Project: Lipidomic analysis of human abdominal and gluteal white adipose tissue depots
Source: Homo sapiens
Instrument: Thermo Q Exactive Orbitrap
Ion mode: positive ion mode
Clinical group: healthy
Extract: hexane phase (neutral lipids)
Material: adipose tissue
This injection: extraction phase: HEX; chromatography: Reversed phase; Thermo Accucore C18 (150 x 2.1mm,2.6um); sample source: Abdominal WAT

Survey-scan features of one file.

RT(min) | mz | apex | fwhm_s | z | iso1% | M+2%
27.11 | 369.1260 | 9.0e5 | 507 | - | - | -
27.11 | 420.3201 | 2.1e5 | 517 | - | - | -
27.11 | 298.3477 | 1.4e5 | 496 | - | - | -
27.11 | 612.1844 | 1.4e5 | 456 | - | - | -
27.11 | 291.8723 | 9.9e4 | 123 | - | - | -
27.15 | 548.5056 | 8.0e5 | 459 | 1 | 37 | -
27.15 | 251.0475 | 7.7e5 | 515 | - | - | -
27.15 | 331.0029 | 5.1e5 | 499 | - | - | -
27.15 | 1059.0081 | 3.3e5 | 11 | 1 | 71 | -
27.15 | 685.2055 | 2.5e5 | 499 | - | - | -
27.15 | 313.0980 | 1.7e5 | 419 | - | - | -
27.15 | 605.5527 | 9.4e4 | 46 | - | - | -
27.15 | 557.4466 | 8.9e4 | 43 | - | - | -
27.15 | 924.8038 | 8.7e4 | 21 | - | - | -
27.15 | 619.3538 | 8.5e4 | 27 | - | - | -
27.20 | 394.3538 | 3.9e5 | 599 | - | - | -
27.20 | 700.2562 | 1.8e5 | 461 | 1 | 47 | -
27.20 | 892.8356 | 1.1e5 | 62 | - | - | -
27.20 | 867.7435 | 1.1e5 | 111 | - | - | -
27.20 | 531.4100 | 9.4e4 | 43 | - | - | -
27.20 | 390.3228 | 9.0e4 | 76 | - | - | -
27.20 | 269.1755 | 8.3e4 | 32 | - | - | -
27.24 | 647.4608 | 2.2e5 | 470 | - | - | -
27.24 | 839.8372 | 2.1e5 | 13 | - | - | -
27.24 | 422.3275 | 2.1e5 | 315 | - | - | -
27.24 | 336.3115 | 1.3e5 | 421 | - | - | -
27.24 | 359.8597 | 1.2e5 | 190 | - | - | -
27.24 | 835.7622 | 1.0e5 | 159 | - | - | -
27.24 | 475.3111 | 9.9e4 | 342 | - | - | -
27.24 | 866.8189 | 8.6e4 | 16 | - | - | -
27.24 | 627.5413 | 8.6e4 | 21 | - | - | -
27.29 | 992.9608 | 5.9e5 | 19 | 1 | 72 | 29
27.29 | 1032.9924 | 3.6e5 | 16 | 1 | 74 | -
27.29 | 280.1632 | 3.4e5 | 499 | - | - | -
27.29 | 997.9164 | 2.5e5 | 19 | 1 | 64 | -
27.29 | 388.3433 | 1.6e5 | 491 | - | - | -
27.29 | 926.8184 | 9.6e4 | 67 | - | - | -
27.29 | 371.1022 | 8.7e4 | 62 | - | - | -
27.33 | 277.1290 | 2.3e5 | 565 | - | - | -
27.33 | 433.3326 | 1.9e5 | 496 | - | - | -
27.33 | 376.2704 | 1.6e5 | 499 | - | - | -
27.33 | 442.3712 | 1.1e5 | 396 | - | - | -
27.33 | 340.2939 | 1.0e5 | 287 | - | - | -
27.33 | 841.7282 | 9.4e4 | 21 | - | - | -
27.37 | 882.7626 | 1.2e6 | 424 | - | - | -
27.37 | 371.3166 | 1.2e6 | 504 | - | - | -
27.37 | 1073.0237 | 6.0e5 | 13 | 1 | 69 | -
27.37 | 314.1476 | 3.3e5 | 509 | - | - | -
27.37 | 363.2537 | 1.6e5 | 421 | - | - | -
27.37 | 582.5108 | 8.2e4 | 21 | - | - | -
27.42 | 855.7430 | 8.3e5 | 424 | - | - | -
27.42 | 447.2796 | 3.7e5 | 591 | - | - | -
27.42 | 496.4224 | 3.5e5 | 586 | - | - | -
27.42 | 328.0123 | 1.9e5 | 459 | - | - | -
27.42 | 257.1906 | 1.8e5 | 515 | - | - | -
27.42 | 252.1894 | 1.4e5 | 426 | - | - | -
27.42 | 1153.1240 | 1.4e5 | 27 | 1 | 93 | -
27.42 | 448.3518 | 1.2e5 | 297 | - | - | -
27.42 | 686.4412 | 1.1e5 | 29 | - | - | -
27.42 | 363.1727 | 9.5e4 | 88 | - | - | -
27.46 | 550.4929 | 9.5e4 | 43 | - | - | -
27.51 | 285.2989 | 1.1e5 | 64 | - | - | -
27.55 | 1047.0082 | 5.8e5 | 16 | 1 | 80 | -
27.55 | 1051.9633 | 2.2e5 | 11 | 1 | 85 | -
27.55 | 257.1002 | 1.1e5 | 401 | - | - | -
27.55 | 446.3487 | 1.0e5 | 67 | - | - | -
27.55 | 256.8214 | 1.0e5 | 53 | - | - | -
27.55 | 802.6984 | 7.7e4 | 19 | - | - | -
27.60 | 381.2262 | 9.2e4 | 16 | - | - | -
27.60 | 935.8083 | 9.1e4 | 64 | - | - | -
27.64 | 284.2955 | 4.2e5 | 541 | - | - | -
27.64 | 315.2539 | 1.4e5 | 418 | - | - | -
27.64 | 453.3992 | 9.7e4 | 83 | - | - | -
27.64 | 450.3592 | 9.1e4 | 64 | - | - | -
27.69 | 637.3069 | 2.1e5 | 488 | - | - | -
27.69 | 400.8286 | 1.9e5 | 391 | - | - | -
27.73 | 419.3167 | 7.4e5 | 504 | - | - | -
27.73 | 846.4874 | 8.4e4 | 21 | - | - | -
27.73 | 266.8504 | 7.9e4 | 32 | - | - | -
27.77 | 327.0788 | 1.6e6 | 512 | - | - | -
27.77 | 1020.9924 | 1.1e5 | 19 | - | - | -
27.77 | 416.3551 | 9.6e4 | 77 | - | - | -
27.77 | 478.1797 | 8.5e4 | 29 | - | - | -
27.82 | 618.3502 | 2.7e5 | 568 | - | - | -
27.82 | 312.3269 | 1.6e5 | 502 | - | - | -
27.82 | 274.8820 | 1.3e5 | 369 | - | - | -
27.82 | 513.4206 | 1.1e5 | 391 | - | - | -
27.82 | 289.1787 | 8.2e4 | 16 | - | - | -
27.86 | 518.4071 | 9.3e4 | 51 | - | - | -
27.86 | 845.7453 | 7.6e4 | 24 | - | - | -
27.91 | 424.3644 | 4.1e5 | 591 | - | - | -
27.91 | 363.3115 | 9.9e4 | 196 | - | - | -
27.91 | 702.5387 | 9.9e4 | 113 | - | - | -
27.91 | 486.3804 | 8.6e4 | 32 | - | - | -
27.95 | 446.2761 | 1.4e6 | 597 | - | - | -
27.95 | 372.3205 | 2.7e5 | 536 | - | - | -
27.95 | 429.8446 | 1.1e5 | 268 | - | - | -
28.00 | 552.1985 | 1.2e5 | 356 | - | - | -
28.00 | 337.2167 | 1.0e5 | 131 | - | - | -
28.00 | 792.6734 | 9.2e4 | 123 | - | - | -
28.00 | 557.4465 | 9.2e4 | 64 | - | - | -
28.00 | 684.5792 | 9.1e4 | 35 | - | - | -
28.00 | 312.2260 | 7.8e4 | 16 | - | - | -
28.04 | 1075.0394 | 1.9e5 | 11 | - | - | -
28.04 | 272.2228 | 7.7e4 | 51 | - | - | -
28.09 | 252.0509 | 1.3e5 | 391 | - | - | -
28.09 | 288.9560 | 1.1e5 | 345 | - | - | -
28.09 | 552.5083 | 9.7e4 | 21 | - | - | -
28.13 | 265.2170 | 1.8e5 | 507 | - | - | -
28.13 | 392.7966 | 8.1e4 | 51 | - | - | -
28.17 | 333.3008 | 1.0e5 | 214 | - | - | -
28.17 | 627.5409 | 8.8e4 | 24 | - | - | -
28.17 | 531.4097 | 8.2e4 | 35 | - | - | -
28.26 | 418.2447 | 1.3e6 | 583 | - | - | -
28.26 | 447.3481 | 3.4e5 | 504 | - | - | -
28.26 | 619.3537 | 1.0e5 | 160 | - | - | -
28.26 | 300.2178 | 8.8e4 | 137 | - | - | -
28.26 | 260.9497 | 8.8e4 | 94 | - | - | -
28.26 | 869.7003 | 8.5e4 | 19 | - | - | -
28.26 | 605.5524 | 8.4e4 | 59 | - | - | -
28.26 | 541.4521 | 8.0e4 | 56 | - | - | -
28.26 | 464.3597 | 7.7e4 | 21 | - | - | -
28.31 | 279.1599 | 1.7e6 | 504 | - | - | -
28.31 | 327.0089 | 1.6e6 | 502 | - | - | -
28.31 | 427.8477 | 1.6e5 | 432 | - | - | -
28.31 | 263.0822 | 1.1e5 | 284 | - | - | -
28.31 | 655.5725 | 9.8e4 | 195 | - | - | -
28.35 | 380.3381 | 2.5e5 | 560 | - | - | -
28.35 | 497.8325 | 8.6e4 | 109 | - | - | -
28.40 | 646.3816 | 3.7e5 | 575 | - | - | -
28.40 | 754.6557 | 9.2e4 | 53 | - | - | -
28.40 | 325.2380 | 8.1e4 | 19 | - | - | -
28.40 | 341.2331 | 7.7e4 | 19 | - | - | -
28.44 | 284.9620 | 3.3e5 | 391 | - | - | -
28.44 | 402.8255 | 1.9e5 | 358 | - | - | -
28.44 | 308.2804 | 1.5e5 | 442 | - | - | -
28.44 | 780.6719 | 9.2e4 | 104 | - | - | -
28.44 | 518.3708 | 8.7e4 | 75 | - | - | -
28.49 | 286.9590 | 3.5e5 | 391 | - | - | -
28.49 | 330.0093 | 1.7e5 | 453 | - | - | -
28.49 | 263.1649 | 8.7e4 | 56 | - | - | -
28.49 | 871.7159 | 8.5e4 | 27 | - | - | -
28.49 | 504.3917 | 8.2e4 | 32 | - | - | -
28.53 | 919.8161 | 8.4e4 | 67 | - | - | -
28.57 | 328.0823 | 3.3e5 | 504 | - | - | -
28.57 | 313.3666 | 1.4e5 | 461 | - | - | -
28.57 | 332.8407 | 8.5e4 | 99 | - | - | -
28.57 | 518.4075 | 8.5e4 | 24 | - | - | -
28.62 | 267.1727 | 2.0e5 | 502 | - | - | -
28.62 | 495.8354 | 1.4e5 | 410 | - | - | -
28.62 | 351.2536 | 8.7e4 | 77 | - | - | -
28.62 | 453.3992 | 8.5e4 | 24 | - | - | -
28.66 | 627.5411 | 8.7e4 | 75 | - | - | -
28.66 | 773.2766 | 8.2e4 | 19 | - | - | -
28.71 | 432.3331 | 1.2e5 | 361 | - | - | -
28.71 | 390.3227 | 9.0e4 | 109 | - | - | -
28.80 | 337.2359 | 1.1e5 | 164 | - | - | -
28.84 | 725.6138 | 1.1e5 | 85 | - | - | -
28.89 | 273.1856 | 2.8e5 | 512 | - | - | -
28.93 | 342.8696 | 2.9e5 | 445 | - | - | -
28.93 | 370.1294 | 2.2e5 | 493 | - | - | -
28.93 | 655.3373 | 1.0e5 | 144 | - | - | -
28.93 | 454.2942 | 9.3e4 | 29 | - | - | -
28.93 | 464.3755 | 8.2e4 | 37 | - | - | -
28.93 | 341.2329 | 8.0e4 | 11 | - | - | -
28.93 | 740.7666 | 7.3e4 | 19 | - | - | -
28.97 | 275.2589 | 2.1e5 | 502 | - | - | -
28.97 | 550.2193 | 9.4e4 | 51 | - | - | -
28.97 | 299.1476 | 7.0e4 | 13 | - | - | -
29.02 | 497.4258 | 9.4e4 | 112 | - | - | -
29.06 | 654.3337 | 2.8e5 | 549 | - | - | -
29.06 | 269.1754 | 8.3e4 | 37 | - | - | -
29.06 | 541.4522 | 7.3e4 | 19 | - | - | -
29.11 | 642.5333 | 1.0e5 | 133 | - | - | -
29.11 | 531.4098 | 8.9e4 | 53 | - | - | -
29.11 | 565.8200 | 8.7e4 | 16 | - | - | -
29.11 | 742.7635 | 8.7e4 | 67 | - | - | -
29.11 | 656.5832 | 8.3e4 | 35 | - | - | -
29.15 | 293.1969 | 1.7e5 | 496 | - | - | -
29.15 | 838.7495 | 8.1e4 | 24 | - | - | -
29.15 | 257.1371 | 7.6e4 | 21 | - | - | -
29.20 | 507.8609 | 8.8e4 | 54 | - | - | -
29.20 | 552.5082 | 7.9e4 | 56 | - | - | -
29.24 | 332.8407 | 8.1e4 | 21 | - | - | -
29.29 | 363.1725 | 9.6e4 | 88 | - | - | -
29.29 | 425.1355 | 8.5e4 | 80 | - | - | -
29.33 | 362.2266 | 8.1e4 | 32 | - | - | -
29.37 | 371.1020 | 8.6e4 | 32 | - | - | -
29.42 | 684.5790 | 9.9e4 | 38 | - | - | -
29.42 | 754.6556 | 9.4e4 | 70 | - | - | -
29.42 | 919.8158 | 9.2e4 | 64 | - | - | -
29.42 | 648.4640 | 9.2e4 | 38 | - | - | -
29.46 | 271.1898 | 9.5e4 | 136 | - | - | -
29.46 | 285.2989 | 9.4e4 | 88 | - | - | -
29.46 | 446.3488 | 9.0e4 | 24 | - | - | -
29.46 | 263.1649 | 7.6e4 | 38 | - | - | -
29.51 | 268.1996 | 1.4e5 | 445 | - | - | -
29.51 | 337.2168 | 9.2e4 | 72 | - | - | -
29.51 | 470.3340 | 8.7e4 | 13 | - | - | -
29.51 | 312.2259 | 8.7e4 | 35 | - | - | -
29.51 | 773.2762 | 8.1e4 | 40 | - | - | -
29.51 | 282.2799 | 7.8e4 | 30 | - | - | -
29.55 | 312.3632 | 6.5e5 | 717 | - | - | -
29.60 | 291.8723 | 8.0e4 | 11 | - | - | -
29.64 | 536.8041 | 1.6e5 | 377 | - | - | -
29.64 | 439.8731 | 1.2e5 | 301 | - | - | -
29.64 | 341.0945 | 9.2e4 | 62 | - | - | -
29.69 | 699.7979 | 9.8e4 | 251 | - | - | -
29.69 | 351.2534 | 8.6e4 | 75 | - | - | -
29.69 | 478.1796 | 8.4e4 | 72 | - | - | -
29.69 | 303.1587 | 7.7e4 | 16 | - | - | -
29.69 | 725.6140 | 7.7e4 | 40 | - | - | -
29.73 | 470.8133 | 1.7e5 | 380 | - | - | -
29.73 | 923.7440 | 1.3e5 | 174 | - | - | -
29.73 | 516.3931 | 1.1e5 | 237 | - | - | -
29.73 | 596.4381 | 9.0e4 | 29 | - | - | -
29.78 | 468.8164 | 1.7e5 | 391 | - | - | -
29.78 | 269.1753 | 9.5e4 | 38 | - | - | -
29.78 | 767.7868 | 8.0e4 | 19 | - | - | -
29.87 | 259.1911 | 1.8e5 | 502 | - | - | -
29.87 | 518.4073 | 8.6e4 | 16 | - | - | -
29.91 | 420.3334 | 9.3e4 | 21 | - | - | -
29.91 | 869.7000 | 9.0e4 | 27 | - | - | -
29.91 | 615.4875 | 8.6e4 | 64 | - | - | -
29.91 | 294.2151 | 7.8e4 | 19 | - | - | -
29.96 | 497.8323 | 9.2e4 | 72 | - | - | -
29.96 | 300.2178 | 7.9e4 | 59 | - | - | -
30.00 | 522.3863 | 9.8e4 | 200 | - | - | -
30.00 | 454.2943 | 8.4e4 | 16 | - | - | -
30.05 | 918.8125 | 1.6e5 | 488 | - | - | -
30.09 | 411.1732 | 1.9e5 | 502 | - | - | -
30.09 | 260.9496 | 9.4e4 | 24 | - | - | -
30.13 | 550.2192 | 9.4e4 | 64 | - | - | -
30.13 | 325.2010 | 9.1e4 | 61 | - | - | -
30.13 | 528.9138 | 8.9e4 | 35 | - | - | -
30.18 | 251.1639 | 1.0e5 | 334 | - | - | -
30.18 | 665.4623 | 9.4e4 | 43 | - | - | -
30.18 | 684.5792 | 9.2e4 | 19 | - | - | -
30.18 | 556.4949 | 7.9e4 | 21 | - | - | -
30.22 | 570.4382 | 1.0e5 | 157 | - | - | -
30.27 | 453.3993 | 1.1e5 | 59 | - | - | -
30.27 | 425.1356 | 9.2e4 | 53 | - | - | -
30.31 | 390.3226 | 9.6e4 | 35 | - | - | -
30.31 | 269.1752 | 8.3e4 | 24 | - | - | -
30.31 | 341.2329 | 8.1e4 | 19 | - | - | -
30.36 | 269.2482 | 1.6e5 | 475 | - | - | -
30.36 | 655.3372 | 9.5e4 | 64 | - | - | -
30.36 | 299.1474 | 7.6e4 | 16 | - | - | -
30.40 | 371.1021 | 9.1e4 | 35 | - | - | -
30.40 | 416.3549 | 8.2e4 | 53 | - | - | -
30.45 | 441.2989 | 7.4e5 | 440 | - | - | -
30.45 | 344.8666 | 2.0e5 | 437 | - | - | -
30.45 | 606.7886 | 1.3e5 | 315 | - | - | -
30.45 | 780.6720 | 1.0e5 | 67 | - | - | -
30.45 | 830.7310 | 8.6e4 | 88 | - | - | -
30.45 | 271.1894 | 8.2e4 | 24 | - | - | -
30.45 | 294.2412 | 7.6e4 | 19 | - | - | -
30.49 | 468.3911 | 4.5e5 | 594 | - | - | -
30.49 | 647.3854 | 1.5e5 | 445 | - | - | -
30.49 | 627.5410 | 9.6e4 | 107 | - | - | -
30.49 | 619.3538 | 8.1e4 | 27 | - | - | -
30.53 | 540.4485 | 2.6e5 | 575 | - | - | -
30.53 | 464.3596 | 7.7e4 | 37 | - | - | -
30.58 | 275.2012 | 1.0e5 | 187 | - | - | -
30.58 | 325.2379 | 9.8e4 | 45 | - | - | -
30.58 | 282.2800 | 7.8e4 | 13 | - | - | -
30.62 | 284.9941 | 1.5e5 | 364 | - | - | -
30.62 | 563.8232 | 1.4e5 | 404 | - | - | -
30.67 | 886.7673 | 9.0e4 | 64 | - | - | -
30.67 | 420.9692 | 8.7e4 | 27 | - | - | -
30.67 | 420.3335 | 8.3e4 | 24 | - | - | -
30.71 | 454.2941 | 9.8e4 | 114 | - | - | -
30.71 | 596.4379 | 9.1e4 | 64 | - | - | -
30.76 | 255.1598 | 1.1e5 | 138 | - | - | -
30.76 | 261.2220 | 9.2e4 | 85 | - | - | -
30.80 | 549.4149 | 1.6e5 | 440 | - | - | -
30.80 | 604.7916 | 1.4e5 | 325 | - | - | -
30.80 | 565.8202 | 9.6e4 | 24 | - | - | -
30.80 | 446.3487 | 8.3e4 | 59 | - | - | -
30.80 | 550.4927 | 8.3e4 | 112 | - | - | -
30.80 | 335.2572 | 7.7e4 | 24 | - | - | -
30.80 | 371.3275 | 7.4e4 | 29 | - | - | -
30.84 | 303.1585 | 8.0e4 | 27 | - | - | -
30.93 | 557.8650 | 9.9e4 | 48 | - | - | -
30.93 | 725.6139 | 9.8e4 | 85 | - | - | -
30.98 | 614.5692 | 1.0e5 | 377 | - | - | -
30.98 | 351.2535 | 8.1e4 | 37 | - | - | -
30.98 | 263.1649 | 8.1e4 | 67 | - | - | -
31.02 | 626.2376 | 1.6e5 | 443 | - | - | -
31.02 | 370.2959 | 1.4e5 | 488 | - | - | -
31.02 | 760.2227 | 1.4e5 | 443 | - | - | -
31.02 | 780.6717 | 9.8e4 | 13 | - | - | -
31.02 | 684.5788 | 9.6e4 | 43 | - | - | -
31.02 | 390.3226 | 9.4e4 | 51 | - | - | -
31.02 | 557.4465 | 9.2e4 | 138 | - | - | -
31.02 | 615.4871 | 8.6e4 | 35 | - | - | -
31.07 | 493.3516 | 1.9e5 | 442 | - | - | -
31.07 | 659.2892 | 1.8e5 | 410 | - | - | -
31.07 | 644.4956 | 1.3e5 | 432 | - | - | -
31.07 | 916.7974 | 1.3e5 | 344 | - | - | -
31.07 | 742.7636 | 1.0e5 | 83 | - | - | -
31.07 | 648.4641 | 7.8e4 | 29 | - | - | -
31.11 | 478.1796 | 9.7e4 | 109 | - | - | -
31.16 | 329.0059 | 1.5e6 | 504 | - | - | -
31.16 | 294.2411 | 8.6e4 | 29 | - | - | -
31.20 | 538.8011 | 1.6e5 | 369 | - | - | -
31.20 | 289.2745 | 1.5e5 | 445 | - | - | -
31.20 | 655.3372 | 1.0e5 | 45 | - | - | -
31.24 | 392.9377 | 8.8e4 | 32 | - | - | -
31.24 | 371.1021 | 8.4e4 | 43 | - | - | -
31.29 | 455.3147 | 1.7e5 | 410 | - | - | -
31.29 | 429.8445 | 9.3e4 | 13 | - | - | -
31.33 | 340.2938 | 1.0e5 | 48 | - | - | -
31.33 | 285.2988 | 8.1e4 | 48 | - | - | -
31.33 | 508.3863 | 7.4e4 | 21 | - | - | -
31.38 | 415.2738 | 3.3e5 | 418 | - | - | -
31.38 | 665.4624 | 8.6e4 | 83 | - | - | -
31.42 | 363.3115 | 9.5e4 | 136 | - | - | -
31.42 | 341.2330 | 8.5e4 | 19 | - | - | -
31.51 | 337.2357 | 1.2e5 | 205 | - | - | -
31.51 | 470.3341 | 9.3e4 | 117 | - | - | -
31.55 | 742.7635 | 1.1e5 | 69 | - | - | -
31.55 | 702.5384 | 1.1e5 | 256 | - | - | -
31.55 | 478.9288 | 8.5e4 | 13 | - | - | -
31.60 | 596.9010 | 8.1e4 | 56 | - | - | -
31.64 | 393.2998 | 8.6e5 | 448 | - | - | -
31.64 | 391.1082 | 2.0e5 | 334 | - | - | -
31.64 | 628.4998 | 1.2e5 | 377 | - | - | -
31.64 | 672.7790 | 1.1e5 | 285 | - | - | -
31.64 | 293.1738 | 1.1e5 | 320 | - | - | -
31.64 | 464.9128 | 9.9e4 | 128 | - | - | -
31.64 | 855.8308 | 9.0e4 | 64 | - | - | -
31.69 | 352.8984 | 1.2e6 | 320 | - | - | -
31.69 | 261.0775 | 1.8e5 | 358 | - | - | -
31.69 | 674.7763 | 1.3e5 | 293 | - | - | -
31.69 | 820.7804 | 1.2e5 | 170 | - | - | -
31.69 | 299.1475 | 9.1e4 | 67 | - | - | -
31.69 | 300.2176 | 8.9e4 | 80 | - | - | -
31.69 | 335.2572 | 8.0e4 | 43 | - | - | -
31.73 | 252.9979 | 2.3e5 | 499 | - | - | -
31.73 | 442.3026 | 2.3e5 | 418 | - | - | -
31.73 | 844.7421 | 9.5e4 | 32 | - | - | -
31.73 | 303.1583 | 7.3e4 | 21 | - | - | -
31.78 | 886.7675 | 1.4e5 | 93 | - | - | -
31.78 | 553.4615 | 1.2e5 | 312 | - | - | -
31.78 | 267.1586 | 1.1e5 | 323 | - | - | -
31.78 | 260.9496 | 8.6e4 | 40 | - | - | -
31.78 | 541.4521 | 8.1e4 | 35 | - | - | -
31.82 | 548.8299 | 2.8e5 | 293 | - | - | -
31.82 | 818.7828 | 1.9e5 | 211 | - | - | -
31.82 | 488.9571 | 1.3e5 | 237 | - | - | -
31.82 | 497.4256 | 9.3e4 | 107 | - | - | -
31.82 | 550.2193 | 9.3e4 | 11 | - | - | -
31.82 | 356.2892 | 8.5e4 | 45 | - | - | -
31.82 | 891.8242 | 7.4e4 | 29 | - | - | -
31.87 | 410.8574 | 5.9e5 | 413 | - | - | -
31.87 | 437.8764 | 3.7e5 | 469 | - | - | -
31.87 | 616.8174 | 2.6e5 | 269 | - | - | -
31.87 | 752.7925 | 1.7e5 | 224 | - | - | -
31.87 | 381.2260 | 1.2e5 | 280 | - | - | -
31.87 | 364.3429 | 1.2e5 | 421 | - | - | -
31.87 | 335.2215 | 1.0e5 | 344 | - | - | -
31.87 | 740.7663 | 1.0e5 | 192 | - | - | -
31.87 | 312.2259 | 9.7e4 | 13 | - | - | -
31.87 | 835.7669 | 9.1e4 | 88 | - | - | -
31.87 | 416.3550 | 8.6e4 | 37 | - | - | -
31.91 | 527.4362 | 1.6e5 | 453 | - | - | -
31.91 | 287.2225 | 1.2e5 | 402 | - | - | -
31.91 | 310.2388 | 8.4e4 | 19 | - | - | -
31.95 | 469.3943 | 1.4e5 | 421 | - | - | -
31.95 | 450.8969 | 1.0e5 | 176 | - | - | -
32.00 | 684.8049 | 2.1e5 | 251 | - | - | -
32.00 | 619.3534 | 9.5e4 | 59 | - | - | -
32.00 | 565.8200 | 8.5e4 | 24 | - | - | -
32.04 | 422.8829 | 5.5e5 | 275 | - | - | -
32.04 | 512.4173 | 3.4e5 | 586 | - | - | -
32.04 | 421.8895 | 1.2e5 | 195 | - | - | -
32.04 | 860.7739 | 8.6e4 | 35 | - | - | -
32.04 | 453.3991 | 8.1e4 | 37 | - | - | -
32.09 | 350.3273 | 2.2e5 | 539 | - | - | -
32.09 | 429.2623 | 1.9e5 | 440 | - | - | -
32.09 | 385.2357 | 1.6e5 | 418 | - | - | -
32.09 | 537.5372 | 1.0e5 | 45 | - | - | -
32.09 | 420.9692 | 1.0e5 | 61 | - | - | -
32.09 | 557.8651 | 9.6e4 | 64 | - | - | -
32.13 | 251.0009 | 3.1e5 | 502 | - | - | -
32.13 | 536.1672 | 2.0e5 | 448 | - | - | -
32.13 | 270.2799 | 1.4e5 | 413 | - | - | -
32.13 | 954.7578 | 1.2e5 | 162 | - | - | -
32.13 | 312.2258 | 9.3e4 | 29 | - | - | -
32.13 | 426.2192 | 9.0e4 | 43 | - | - | -
32.13 | 333.3007 | 9.0e4 | 75 | - | - | -
32.13 | 269.1751 | 8.6e4 | 13 | - | - | -
32.18 | 546.8329 | 4.9e5 | 288 | - | - | -
32.18 | 478.8452 | 4.8e5 | 334 | - | - | -
32.18 | 682.8079 | 3.4e5 | 253 | - | - | -
32.18 | 311.2580 | 1.7e5 | 475 | - | - | -
32.18 | 422.3274 | 1.5e5 | 27 | - | - | -
32.18 | 263.1648 | 7.7e4 | 21 | - | - | -
32.22 | 412.8544 | 3.8e5 | 421 | - | - | -
